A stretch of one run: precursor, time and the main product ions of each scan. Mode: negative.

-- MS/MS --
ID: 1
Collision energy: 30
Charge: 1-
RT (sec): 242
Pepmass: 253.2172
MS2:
253.2172 -> I=100
209.1553 -> I=1

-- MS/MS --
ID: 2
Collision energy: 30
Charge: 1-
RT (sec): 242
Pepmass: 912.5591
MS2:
838.5271 -> I=100
575.1940 -> I=18
349.2029 -> I=47
303.2336 -> I=38
282.2535 -> I=24
281.2485 -> I=99
279.2334 -> I=23
121.8900 -> I=18

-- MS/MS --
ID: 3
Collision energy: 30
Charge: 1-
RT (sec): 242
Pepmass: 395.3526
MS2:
132.9353 -> I=75
99.8914 -> I=83
58.9504 -> I=85
57.0347 -> I=100

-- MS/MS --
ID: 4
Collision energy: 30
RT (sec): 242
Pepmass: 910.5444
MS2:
836.5099 -> I=60
310.1954 -> I=16
292.2755 -> I=18
281.2478 -> I=100
279.2339 -> I=68
219.2777 -> I=15
214.8520 -> I=16

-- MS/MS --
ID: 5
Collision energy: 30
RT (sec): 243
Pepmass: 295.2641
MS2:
295.2637 -> I=100
89.0897 -> I=10
66.3613 -> I=11
52.7988 -> I=12

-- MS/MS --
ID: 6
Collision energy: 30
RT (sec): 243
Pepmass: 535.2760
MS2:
491.4490 -> I=100
408.3241 -> I=44
361.1624 -> I=39
291.9303 -> I=44

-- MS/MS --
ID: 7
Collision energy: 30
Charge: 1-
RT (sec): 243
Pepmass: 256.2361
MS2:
256.2362 -> I=100
213.1130 -> I=1
197.0811 -> I=1
155.0709 -> I=1
153.0919 -> I=1
137.0606 -> I=1
87.0086 -> I=1
73.0294 -> I=1
59.0137 -> I=1
57.0344 -> I=1

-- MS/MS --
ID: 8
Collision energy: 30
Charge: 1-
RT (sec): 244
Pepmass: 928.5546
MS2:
746.4203 -> I=8
506.3325 -> I=11
395.8941 -> I=11
347.1785 -> I=9
281.2796 -> I=9
281.2481 -> I=100
224.0686 -> I=10
152.9960 -> I=14
113.0616 -> I=10
112.9482 -> I=8

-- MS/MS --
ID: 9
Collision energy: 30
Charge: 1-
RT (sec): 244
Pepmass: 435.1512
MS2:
435.1512 -> I=100
330.7473 -> I=5
265.1566 -> I=4
255.2327 -> I=10
162.9327 -> I=5
152.0900 -> I=5
97.0656 -> I=6
59.0138 -> I=10

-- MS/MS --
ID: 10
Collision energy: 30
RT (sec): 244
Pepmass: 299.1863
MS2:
217.0030 -> I=67
113.0606 -> I=36
87.0089 -> I=61
59.0139 -> I=100

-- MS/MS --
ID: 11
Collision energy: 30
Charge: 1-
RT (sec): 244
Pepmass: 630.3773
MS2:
625.7467 -> I=59
622.4915 -> I=56
303.2349 -> I=59
295.2672 -> I=56
237.1833 -> I=59
181.0871 -> I=100
139.8940 -> I=60
100.1167 -> I=51
97.8531 -> I=50
83.0503 -> I=64

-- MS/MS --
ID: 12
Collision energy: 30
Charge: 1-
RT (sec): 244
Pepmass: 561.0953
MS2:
501.0762 -> I=100
98.5292 -> I=21
62.0477 -> I=19
59.3665 -> I=23

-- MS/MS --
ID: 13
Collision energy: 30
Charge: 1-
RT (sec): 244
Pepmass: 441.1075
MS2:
426.0764 -> I=100
358.0147 -> I=21
225.0096 -> I=16
64.9540 -> I=14
63.0376 -> I=14
59.0137 -> I=18

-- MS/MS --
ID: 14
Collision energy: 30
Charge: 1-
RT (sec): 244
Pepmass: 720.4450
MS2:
295.2640 -> I=87
143.0713 -> I=100
129.5694 -> I=63
94.4834 -> I=63
90.2096 -> I=69

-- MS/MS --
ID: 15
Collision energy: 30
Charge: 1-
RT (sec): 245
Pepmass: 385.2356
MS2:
385.2357 -> I=8
367.2870 -> I=3
321.2909 -> I=3
303.2329 -> I=100
303.1890 -> I=4
259.2440 -> I=8
151.8557 -> I=2
59.0137 -> I=15
53.9230 -> I=3

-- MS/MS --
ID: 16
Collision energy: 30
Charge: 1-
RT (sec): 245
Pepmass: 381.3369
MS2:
381.3376 -> I=100
121.0300 -> I=2

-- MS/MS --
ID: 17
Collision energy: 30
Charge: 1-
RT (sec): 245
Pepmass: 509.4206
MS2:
509.4223 -> I=100
494.1384 -> I=7
493.1390 -> I=18
491.4097 -> I=9
258.3153 -> I=6
182.8356 -> I=5
59.0140 -> I=7

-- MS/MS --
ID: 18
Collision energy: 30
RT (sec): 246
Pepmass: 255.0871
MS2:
255.3038 -> I=1
255.2328 -> I=100
255.2006 -> I=4
255.1611 -> I=1
254.2202 -> I=1

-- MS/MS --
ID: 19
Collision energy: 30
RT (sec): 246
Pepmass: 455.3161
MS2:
455.3153 -> I=80
437.3636 -> I=100
421.3697 -> I=78
395.3574 -> I=24
389.4620 -> I=21
99.9032 -> I=24
59.0138 -> I=66

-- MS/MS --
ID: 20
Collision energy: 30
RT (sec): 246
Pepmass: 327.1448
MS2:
256.2775 -> I=75
59.0138 -> I=100

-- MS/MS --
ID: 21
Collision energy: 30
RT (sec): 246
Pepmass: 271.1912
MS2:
271.1930 -> I=100
264.9598 -> I=39
227.1289 -> I=46
183.1027 -> I=46
76.0609 -> I=38
59.0139 -> I=57

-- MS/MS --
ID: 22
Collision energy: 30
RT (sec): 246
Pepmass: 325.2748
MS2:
325.2768 -> I=100
281.2142 -> I=18
239.8713 -> I=16
119.1577 -> I=16
112.9829 -> I=16

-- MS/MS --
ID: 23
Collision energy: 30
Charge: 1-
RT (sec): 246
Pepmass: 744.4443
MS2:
387.7487 -> I=39
295.2655 -> I=100
178.1349 -> I=38
167.0717 -> I=86
148.8501 -> I=38
84.9391 -> I=35

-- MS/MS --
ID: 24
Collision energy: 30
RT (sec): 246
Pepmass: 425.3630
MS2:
393.6661 -> I=86
190.6243 -> I=100
120.5067 -> I=93
103.2053 -> I=93
87.7255 -> I=86
59.0140 -> I=93

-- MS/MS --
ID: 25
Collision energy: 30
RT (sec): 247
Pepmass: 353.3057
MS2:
353.3101 -> I=100
266.4404 -> I=11
142.3519 -> I=10
124.8772 -> I=11
113.6335 -> I=11
52.6585 -> I=11

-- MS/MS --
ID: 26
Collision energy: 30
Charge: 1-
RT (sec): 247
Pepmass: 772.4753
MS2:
584.8475 -> I=36
506.3234 -> I=41
281.2498 -> I=67
279.2358 -> I=50
224.2617 -> I=39
209.1184 -> I=100

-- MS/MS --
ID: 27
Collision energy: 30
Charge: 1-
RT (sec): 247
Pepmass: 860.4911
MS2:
462.8319 -> I=22
459.7001 -> I=22
283.2646 -> I=100
281.2492 -> I=34
208.9996 -> I=20
203.9766 -> I=24
177.0816 -> I=19
140.0114 -> I=20
117.9907 -> I=18
115.0405 -> I=26

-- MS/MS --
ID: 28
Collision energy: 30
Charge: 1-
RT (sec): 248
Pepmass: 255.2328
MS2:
255.3038 -> I=1
255.2868 -> I=1
255.2327 -> I=100
255.1999 -> I=4
255.1613 -> I=1

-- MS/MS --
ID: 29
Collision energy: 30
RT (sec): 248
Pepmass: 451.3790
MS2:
451.3833 -> I=100
419.3474 -> I=12
272.3016 -> I=13
178.8002 -> I=13
61.9884 -> I=13
57.0346 -> I=16

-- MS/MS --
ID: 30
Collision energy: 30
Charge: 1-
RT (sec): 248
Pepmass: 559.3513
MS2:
481.3130 -> I=7
480.3104 -> I=52
283.2640 -> I=100
275.1648 -> I=5
196.0388 -> I=12

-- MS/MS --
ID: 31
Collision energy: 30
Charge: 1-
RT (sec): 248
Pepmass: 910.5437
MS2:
836.5096 -> I=74
630.3746 -> I=20
545.7100 -> I=22
281.2493 -> I=86
279.2336 -> I=100
224.7415 -> I=20

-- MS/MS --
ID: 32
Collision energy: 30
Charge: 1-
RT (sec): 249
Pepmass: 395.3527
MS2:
362.7835 -> I=100
349.0558 -> I=86
213.9547 -> I=90
81.9984 -> I=88

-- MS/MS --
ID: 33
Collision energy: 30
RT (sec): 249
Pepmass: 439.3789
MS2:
439.3827 -> I=100
395.3006 -> I=19
381.3371 -> I=32
99.0076 -> I=17
61.9885 -> I=18
59.0140 -> I=29

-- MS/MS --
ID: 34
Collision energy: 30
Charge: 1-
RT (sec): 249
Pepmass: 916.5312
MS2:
315.1967 -> I=24
302.2198 -> I=9
301.2572 -> I=8
301.2173 -> I=100
271.2079 -> I=9
269.2494 -> I=9
267.2339 -> I=8
257.2256 -> I=23
224.0692 -> I=10
168.0438 -> I=18

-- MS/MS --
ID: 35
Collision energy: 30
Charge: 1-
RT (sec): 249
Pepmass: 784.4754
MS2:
784.4706 -> I=100
281.2499 -> I=70
255.2348 -> I=99
88.4069 -> I=53
82.5285 -> I=55

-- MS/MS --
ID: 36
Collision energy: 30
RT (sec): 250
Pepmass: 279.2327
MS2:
279.3132 -> I=1
279.2330 -> I=100

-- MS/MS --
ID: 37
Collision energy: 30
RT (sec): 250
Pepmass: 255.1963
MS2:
255.3032 -> I=1
255.2869 -> I=1
255.2327 -> I=100
255.2005 -> I=4
255.1614 -> I=1

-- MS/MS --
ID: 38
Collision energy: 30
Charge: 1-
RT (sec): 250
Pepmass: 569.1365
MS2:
569.1381 -> I=100
553.1071 -> I=8
421.0984 -> I=5
372.7027 -> I=5
353.0363 -> I=46
284.9746 -> I=5
254.1192 -> I=5
199.2303 -> I=5
66.0801 -> I=4

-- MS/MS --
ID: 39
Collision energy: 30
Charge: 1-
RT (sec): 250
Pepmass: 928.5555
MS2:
506.3231 -> I=12
329.1804 -> I=10
282.2523 -> I=17
281.2483 -> I=100
279.2327 -> I=20
224.0688 -> I=15
152.9973 -> I=14
121.0765 -> I=11

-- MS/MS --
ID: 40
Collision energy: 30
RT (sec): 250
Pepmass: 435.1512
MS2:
435.1528 -> I=100
255.2328 -> I=52
174.1235 -> I=28
61.9886 -> I=31
59.0138 -> I=83

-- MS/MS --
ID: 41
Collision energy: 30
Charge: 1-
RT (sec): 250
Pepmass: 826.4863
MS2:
826.4843 -> I=54
808.4927 -> I=26
701.8197 -> I=19
464.3141 -> I=21
301.2186 -> I=25
283.2652 -> I=26
281.2484 -> I=100
193.8155 -> I=20
140.0120 -> I=26
133.0681 -> I=18

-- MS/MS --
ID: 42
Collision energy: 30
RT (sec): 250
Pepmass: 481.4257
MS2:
430.8904 -> I=3
423.3836 -> I=5
381.1939 -> I=4
285.2735 -> I=5
284.3055 -> I=6
284.2675 -> I=100
283.2646 -> I=27
196.0383 -> I=12
61.9883 -> I=6

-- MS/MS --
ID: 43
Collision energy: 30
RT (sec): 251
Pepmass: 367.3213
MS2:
323.2544 -> I=100
292.1310 -> I=59
155.9527 -> I=68

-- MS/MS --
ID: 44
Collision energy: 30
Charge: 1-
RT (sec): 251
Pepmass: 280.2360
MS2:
280.2363 -> I=100
279.2307 -> I=2

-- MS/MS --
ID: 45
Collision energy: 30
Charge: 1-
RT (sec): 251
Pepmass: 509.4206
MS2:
509.4231 -> I=100
495.4848 -> I=6
493.1380 -> I=27
425.0759 -> I=9
337.2165 -> I=6
306.2319 -> I=7
294.9665 -> I=6
107.9127 -> I=6
61.9883 -> I=8
59.0137 -> I=7

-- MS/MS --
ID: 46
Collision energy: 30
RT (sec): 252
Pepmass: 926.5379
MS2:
702.2255 -> I=27
556.4380 -> I=26
279.2330 -> I=100
174.6617 -> I=20
169.2478 -> I=24
104.8055 -> I=22
100.7336 -> I=27

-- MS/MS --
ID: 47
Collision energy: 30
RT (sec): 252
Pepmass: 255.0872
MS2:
255.2327 -> I=100
255.2009 -> I=4
255.1613 -> I=1

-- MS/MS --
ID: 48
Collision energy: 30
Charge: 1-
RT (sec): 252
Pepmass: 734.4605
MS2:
351.0961 -> I=31
295.2643 -> I=34
227.2004 -> I=39
225.1914 -> I=32
157.0875 -> I=100

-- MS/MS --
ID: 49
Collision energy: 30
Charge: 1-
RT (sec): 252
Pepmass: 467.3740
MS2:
467.3752 -> I=100
212.8011 -> I=14
81.9155 -> I=15
59.0139 -> I=30

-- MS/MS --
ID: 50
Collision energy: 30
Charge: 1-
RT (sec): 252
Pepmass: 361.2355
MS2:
361.2366 -> I=10
279.2328 -> I=100
279.1991 -> I=2
59.0137 -> I=15
57.0345 -> I=2

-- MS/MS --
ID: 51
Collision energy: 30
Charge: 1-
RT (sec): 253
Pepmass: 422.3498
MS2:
408.0664 -> I=6
366.1664 -> I=6
76.9581 -> I=6
61.9886 -> I=8
59.0138 -> I=100

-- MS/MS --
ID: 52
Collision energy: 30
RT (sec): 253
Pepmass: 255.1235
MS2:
255.3038 -> I=1
255.2869 -> I=1
255.2328 -> I=100
255.2005 -> I=4
255.1614 -> I=1

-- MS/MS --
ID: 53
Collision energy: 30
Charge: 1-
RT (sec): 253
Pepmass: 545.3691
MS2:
364.2805 -> I=27
145.7294 -> I=31
140.4730 -> I=28
103.8916 -> I=29
59.0138 -> I=100

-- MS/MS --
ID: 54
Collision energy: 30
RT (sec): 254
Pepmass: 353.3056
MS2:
353.3087 -> I=100
333.9353 -> I=13
226.5066 -> I=13
181.9184 -> I=12
77.2788 -> I=14
58.0906 -> I=12

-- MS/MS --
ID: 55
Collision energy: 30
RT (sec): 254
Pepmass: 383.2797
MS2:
383.2777 -> I=100
314.5504 -> I=42
283.9614 -> I=42
154.3483 -> I=47

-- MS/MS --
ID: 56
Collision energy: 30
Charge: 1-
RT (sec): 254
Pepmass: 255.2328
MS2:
255.3033 -> I=1
255.2867 -> I=1
255.2328 -> I=100
255.2010 -> I=4
255.1618 -> I=1

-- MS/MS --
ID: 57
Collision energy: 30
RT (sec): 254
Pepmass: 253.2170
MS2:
253.2172 -> I=100
209.1545 -> I=41

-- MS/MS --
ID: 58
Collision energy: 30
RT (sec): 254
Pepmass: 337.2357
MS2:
337.2352 -> I=15
255.2323 -> I=100
155.0203 -> I=7
59.0139 -> I=12

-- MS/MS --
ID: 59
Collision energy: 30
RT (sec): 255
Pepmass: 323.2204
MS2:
241.2180 -> I=100
124.5648 -> I=35
122.6786 -> I=29
112.3213 -> I=29
92.2005 -> I=37
63.7605 -> I=30
53.4272 -> I=32
52.4577 -> I=37
51.7544 -> I=31

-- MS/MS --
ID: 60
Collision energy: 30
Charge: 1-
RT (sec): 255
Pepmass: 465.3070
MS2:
405.2880 -> I=6
367.8945 -> I=4
324.2227 -> I=5
294.0730 -> I=11
293.0702 -> I=100
149.0314 -> I=4
107.0154 -> I=5
69.9041 -> I=4
59.0140 -> I=21

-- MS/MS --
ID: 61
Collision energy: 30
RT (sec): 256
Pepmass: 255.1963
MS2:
255.3008 -> I=1
255.2868 -> I=1
255.2328 -> I=100
255.2003 -> I=4
255.1613 -> I=1

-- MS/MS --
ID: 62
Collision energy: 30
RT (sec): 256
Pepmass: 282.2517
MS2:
282.2511 -> I=100
99.0457 -> I=5
77.9054 -> I=5

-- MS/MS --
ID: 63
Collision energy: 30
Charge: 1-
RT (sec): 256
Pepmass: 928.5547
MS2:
506.3241 -> I=17
288.7725 -> I=8
281.2485 -> I=100
279.2311 -> I=13
267.8964 -> I=10
152.9958 -> I=25

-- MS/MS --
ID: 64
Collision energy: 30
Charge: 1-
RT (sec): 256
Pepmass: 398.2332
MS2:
398.2339 -> I=100
203.9073 -> I=10
143.7849 -> I=10
86.1297 -> I=9
63.6832 -> I=11
53.1665 -> I=10
50.3006 -> I=9

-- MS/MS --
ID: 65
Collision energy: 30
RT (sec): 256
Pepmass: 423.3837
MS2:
423.3878 -> I=100
289.0009 -> I=8
187.0808 -> I=8
121.0297 -> I=14
59.0137 -> I=59

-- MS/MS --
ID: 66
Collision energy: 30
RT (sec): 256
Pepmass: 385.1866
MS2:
385.1907 -> I=57
116.8669 -> I=54
59.0138 -> I=100

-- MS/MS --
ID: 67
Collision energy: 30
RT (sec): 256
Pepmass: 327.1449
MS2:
327.1434 -> I=51
182.1929 -> I=44
127.9267 -> I=49
59.0139 -> I=100

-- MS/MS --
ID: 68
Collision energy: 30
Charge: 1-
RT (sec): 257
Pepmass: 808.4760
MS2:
808.4790 -> I=67
476.7689 -> I=23
424.7274 -> I=26
281.2494 -> I=100
197.0758 -> I=22
97.0975 -> I=23

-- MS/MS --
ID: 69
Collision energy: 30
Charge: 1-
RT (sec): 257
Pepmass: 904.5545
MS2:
302.5920 -> I=25
281.2490 -> I=100
168.0414 -> I=24
112.5131 -> I=22

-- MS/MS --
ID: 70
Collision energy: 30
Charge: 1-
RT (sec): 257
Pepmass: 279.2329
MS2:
279.3134 -> I=1
279.2329 -> I=100
279.1529 -> I=1

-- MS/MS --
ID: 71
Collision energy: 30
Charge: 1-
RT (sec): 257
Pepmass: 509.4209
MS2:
509.4220 -> I=100
493.1401 -> I=24
425.0761 -> I=7
159.8016 -> I=6
132.8492 -> I=7
87.0079 -> I=6
68.0602 -> I=6
59.0140 -> I=9

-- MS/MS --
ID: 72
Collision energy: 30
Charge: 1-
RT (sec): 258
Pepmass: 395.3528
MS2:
395.3571 -> I=100
183.9326 -> I=8
183.6481 -> I=9
99.3087 -> I=8
94.0802 -> I=8
63.6852 -> I=9

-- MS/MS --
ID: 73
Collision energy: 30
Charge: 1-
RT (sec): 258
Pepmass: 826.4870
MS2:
826.4976 -> I=100
483.2044 -> I=25
283.2635 -> I=41
281.2497 -> I=100
196.0382 -> I=35
156.8634 -> I=32
140.0113 -> I=32
131.8582 -> I=27

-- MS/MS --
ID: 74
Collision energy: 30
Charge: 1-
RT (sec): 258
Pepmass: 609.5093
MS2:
609.5016 -> I=92
279.2327 -> I=100
216.9392 -> I=25
159.8858 -> I=20
154.1070 -> I=22

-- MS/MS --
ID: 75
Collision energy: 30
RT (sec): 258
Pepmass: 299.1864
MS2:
299.1899 -> I=100
217.0028 -> I=82
97.0665 -> I=35
87.0091 -> I=88
59.0139 -> I=72

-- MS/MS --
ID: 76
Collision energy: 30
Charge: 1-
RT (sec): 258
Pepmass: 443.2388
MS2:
317.1777 -> I=35
279.2322 -> I=37
112.0103 -> I=35
59.0139 -> I=100

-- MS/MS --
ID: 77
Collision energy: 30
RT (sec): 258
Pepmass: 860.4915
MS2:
283.2647 -> I=100
281.2507 -> I=34
277.1873 -> I=25
196.0396 -> I=35
181.2253 -> I=23
115.0396 -> I=22

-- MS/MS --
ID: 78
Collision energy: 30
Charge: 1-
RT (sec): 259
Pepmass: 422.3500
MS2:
59.0138 -> I=100

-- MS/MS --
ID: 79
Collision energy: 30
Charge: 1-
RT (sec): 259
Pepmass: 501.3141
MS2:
501.3151 -> I=100
304.0062 -> I=4
267.0893 -> I=4
257.9394 -> I=5
140.1236 -> I=4
87.0085 -> I=5
59.0139 -> I=12

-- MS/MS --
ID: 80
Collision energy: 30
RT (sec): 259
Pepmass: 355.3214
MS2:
355.3248 -> I=100
225.1503 -> I=10
209.0322 -> I=9
59.0139 -> I=20

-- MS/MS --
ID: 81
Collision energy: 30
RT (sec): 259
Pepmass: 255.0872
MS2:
255.3024 -> I=1
255.2872 -> I=1
255.2327 -> I=100
255.2010 -> I=4
255.1610 -> I=1

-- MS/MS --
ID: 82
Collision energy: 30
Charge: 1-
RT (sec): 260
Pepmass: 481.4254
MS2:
481.4263 -> I=100
437.3890 -> I=20
284.2705 -> I=26

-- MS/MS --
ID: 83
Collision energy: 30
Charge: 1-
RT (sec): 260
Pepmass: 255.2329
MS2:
255.3039 -> I=1
255.2328 -> I=100
255.2022 -> I=3
255.1617 -> I=1

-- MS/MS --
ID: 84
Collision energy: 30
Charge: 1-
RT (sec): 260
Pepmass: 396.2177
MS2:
396.2179 -> I=100
107.8483 -> I=5
61.9885 -> I=8

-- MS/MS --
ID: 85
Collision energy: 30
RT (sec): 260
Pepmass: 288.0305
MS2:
252.2148 -> I=2
227.9735 -> I=11
203.9738 -> I=10
195.0192 -> I=3
185.9637 -> I=5
59.0138 -> I=100

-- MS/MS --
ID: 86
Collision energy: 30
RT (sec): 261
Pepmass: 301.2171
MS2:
121.0304 -> I=22
99.0453 -> I=24
87.0086 -> I=42
59.0137 -> I=100

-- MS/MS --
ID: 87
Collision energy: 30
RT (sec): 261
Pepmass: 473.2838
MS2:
473.2829 -> I=100
87.0087 -> I=10
59.0139 -> I=34
55.1730 -> I=6

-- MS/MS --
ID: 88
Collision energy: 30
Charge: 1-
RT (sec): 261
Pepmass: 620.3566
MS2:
283.2660 -> I=72
157.0513 -> I=100
113.0615 -> I=49
95.0501 -> I=44

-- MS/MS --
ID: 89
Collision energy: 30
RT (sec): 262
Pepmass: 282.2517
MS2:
282.2516 -> I=100
193.9969 -> I=5
186.6720 -> I=5
125.0380 -> I=5
110.6275 -> I=5
104.8083 -> I=5
75.8249 -> I=5

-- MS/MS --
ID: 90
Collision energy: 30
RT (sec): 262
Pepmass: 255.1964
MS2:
255.3038 -> I=1
255.2328 -> I=100
255.2014 -> I=3
255.1619 -> I=1

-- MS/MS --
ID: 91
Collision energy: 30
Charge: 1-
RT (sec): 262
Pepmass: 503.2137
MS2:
503.2149 -> I=100
165.6454 -> I=2
119.5581 -> I=2
105.5446 -> I=2
73.2800 -> I=2
59.0138 -> I=5
58.2809 -> I=2
55.9132 -> I=6
54.4712 -> I=2

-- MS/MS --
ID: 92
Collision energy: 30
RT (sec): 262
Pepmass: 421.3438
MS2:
287.7087 -> I=3
136.1094 -> I=3
74.0164 -> I=3
59.0138 -> I=100

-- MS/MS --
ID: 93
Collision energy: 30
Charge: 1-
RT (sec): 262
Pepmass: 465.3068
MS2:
405.2877 -> I=26
274.2198 -> I=14
205.1611 -> I=33
150.8626 -> I=14
128.8739 -> I=14
61.9884 -> I=20
59.0137 -> I=100

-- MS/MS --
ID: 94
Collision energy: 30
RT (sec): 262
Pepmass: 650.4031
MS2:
650.4045 -> I=33
464.3157 -> I=68
244.2749 -> I=25
153.0560 -> I=84
109.0659 -> I=100

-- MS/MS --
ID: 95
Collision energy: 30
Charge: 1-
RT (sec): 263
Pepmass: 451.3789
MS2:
451.3833 -> I=100
235.6105 -> I=11
70.4389 -> I=11

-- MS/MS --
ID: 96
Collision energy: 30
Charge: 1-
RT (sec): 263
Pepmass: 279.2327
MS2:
279.2329 -> I=100
59.0138 -> I=1

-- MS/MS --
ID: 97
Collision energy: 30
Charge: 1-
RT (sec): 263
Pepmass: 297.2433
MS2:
297.2439 -> I=100
215.0935 -> I=5

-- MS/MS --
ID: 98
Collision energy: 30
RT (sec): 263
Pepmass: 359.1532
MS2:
359.1534 -> I=100
113.0601 -> I=3
99.0453 -> I=5
87.0087 -> I=3
59.0138 -> I=25

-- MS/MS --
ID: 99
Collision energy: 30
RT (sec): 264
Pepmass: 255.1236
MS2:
255.3028 -> I=1
255.2869 -> I=1
255.2328 -> I=100
255.2014 -> I=3
255.1617 -> I=1

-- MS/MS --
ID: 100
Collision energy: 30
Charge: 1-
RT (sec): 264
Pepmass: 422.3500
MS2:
273.1649 -> I=21
125.1544 -> I=22
61.9884 -> I=34
59.0139 -> I=100

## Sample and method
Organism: Caenorhabditis elegans
Instrument: Thermo Orbitrap ID-X Tribrid
Study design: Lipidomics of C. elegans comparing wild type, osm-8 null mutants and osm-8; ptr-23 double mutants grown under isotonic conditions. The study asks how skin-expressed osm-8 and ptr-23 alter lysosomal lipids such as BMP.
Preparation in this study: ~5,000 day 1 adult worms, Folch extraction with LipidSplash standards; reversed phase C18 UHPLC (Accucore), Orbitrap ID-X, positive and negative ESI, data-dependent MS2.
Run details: time: day 1 adult; medium: NGM plates with OP50, 51 mM NaCl; genotype: osm-8(dr170) ptr-23(dr180) double mutant; method: negative mode lipidomics, C18; material: whole worms (day 1 adults)
Title: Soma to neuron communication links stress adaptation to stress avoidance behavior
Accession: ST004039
